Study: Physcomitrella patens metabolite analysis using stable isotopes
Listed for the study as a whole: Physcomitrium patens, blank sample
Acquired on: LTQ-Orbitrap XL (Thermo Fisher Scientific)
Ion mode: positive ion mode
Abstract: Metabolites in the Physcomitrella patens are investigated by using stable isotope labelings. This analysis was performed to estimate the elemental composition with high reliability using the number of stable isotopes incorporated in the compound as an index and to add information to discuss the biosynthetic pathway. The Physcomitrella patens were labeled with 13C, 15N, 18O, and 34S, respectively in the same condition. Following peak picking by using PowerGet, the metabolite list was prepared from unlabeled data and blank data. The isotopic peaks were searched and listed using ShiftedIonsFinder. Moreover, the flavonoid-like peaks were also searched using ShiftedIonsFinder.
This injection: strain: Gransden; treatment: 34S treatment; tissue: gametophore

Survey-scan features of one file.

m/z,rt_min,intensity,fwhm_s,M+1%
384.150,6.89,2.6e5,8,-
219.134,6.89,2.6e5,8,-
207.005,6.89,2.4e5,10,-
715.133,6.89,2.3e5,10,-
180.136,6.89,2.2e5,8,-
626.230,6.89,2.2e5,5,-
275.070,6.89,2.0e5,10,-
205.082,6.89,2.0e5,15,-
651.228,6.89,1.9e5,7,-
141.018,6.89,1.9e5,13,-
247.129,6.89,1.8e5,10,-
486.138,6.89,1.8e5,5,-
367.117,6.89,1.8e5,7,-
198.368,6.89,1.7e5,13,-
379.081,6.89,1.7e5,7,-
615.156,6.89,1.7e5,13,-
118.091,6.89,1.6e5,7,-
181.125,6.89,1.6e5,6,-
617.151,6.89,1.6e5,13,-
182.147,6.89,1.6e5,8,-
118.083,6.89,1.5e5,10,-
188.631,6.89,1.5e5,15,-
332.145,6.89,1.5e5,8,-
762.244,6.89,1.4e5,7,-
188.624,6.89,1.4e5,11,-
118.081,6.89,1.4e5,7,-
621.188,6.89,1.4e5,8,-
188.616,6.89,1.3e5,13,-
188.638,6.89,1.3e5,15,-
188.627,6.89,1.3e5,15,-
378.151,6.89,1.3e5,8,-
188.642,6.89,1.3e5,11,-
332.562,6.89,1.3e5,12,-
256.129,6.91,9.3e5,8,15
274.176,6.91,8.3e5,8,12
283.102,6.91,5.2e5,10,-
118.088,6.91,3.4e5,14,-
121.050,6.91,3.3e5,12,-
798.288,6.91,3.3e5,7,-
202.180,6.91,2.3e5,8,-
638.214,6.91,2.2e5,7,-
492.183,6.91,1.9e5,12,-
590.159,6.91,1.8e5,14,-
515.147,6.91,1.7e5,12,-
458.187,6.91,1.6e5,7,-
551.176,6.91,1.6e5,13,-
802.319,6.91,1.6e5,7,-
396.150,6.91,1.5e5,7,-
493.203,6.91,1.3e5,10,-
698.235,6.94,3.9e5,19,29
196.141,6.94,3.1e5,12,20
356.178,6.94,2.0e5,12,-
197.138,6.94,1.7e5,12,-
197.113,6.94,1.5e5,15,-
328.160,6.94,1.4e5,25,-
181.134,6.94,1.4e5,8,-
135.065,6.94,1.4e5,19,-
642.245,6.94,1.3e5,7,-
377.048,6.97,8.8e5,30,14
292.133,6.97,8.1e5,12,11
356.137,6.97,3.6e5,10,-
177.647,6.97,3.4e5,10,16
358.134,6.97,3.3e5,12,-
328.103,6.97,2.6e5,12,-
155.136,6.97,2.6e5,12,22
719.165,6.97,2.3e5,19,24
158.154,6.97,1.9e5,8,-
284.664,6.97,1.8e5,7,-
518.172,6.97,1.5e5,28,-
215.139,6.97,1.5e5,25,-
354.286,6.97,1.3e5,10,-
358.193,7.00,1.7e5,9,-
276.101,7.03,3.6e5,16,-
278.097,7.03,3.1e5,16,-
723.196,7.06,1.4e5,27,-
233.077,7.09,1.4e5,14,-
297.265,7.12,3.1e5,24,16
325.022,7.12,1.3e5,37,-
580.191,7.18,2.4e5,16,19
160.060,7.18,1.6e5,11,-
576.159,7.18,1.6e5,15,24
149.136,7.24,5.5e5,26,-
260.161,7.24,3.7e5,18,14
250.038,7.24,2.5e5,13,-
252.034,7.24,2.1e5,13,-
173.147,7.24,1.5e5,22,-
241.155,7.27,7.7e5,30,12
212.125,7.27,4.8e5,26,20
361.153,7.27,2.9e5,50,-
213.123,7.27,1.7e5,28,26
158.092,7.36,2.6e5,12,-
170.081,7.39,4.6e5,33,-
150.058,7.43,4.3e5,12,6
156.144,7.46,3.7e5,10,23
626.250,7.46,1.4e5,33,-
384.186,7.46,1.3e5,43,19
510.193,7.46,1.3e5,31,-
335.074,7.49,1.7e5,59,-
105.055,7.53,2.1e5,22,-
306.148,7.53,1.5e5,28,14
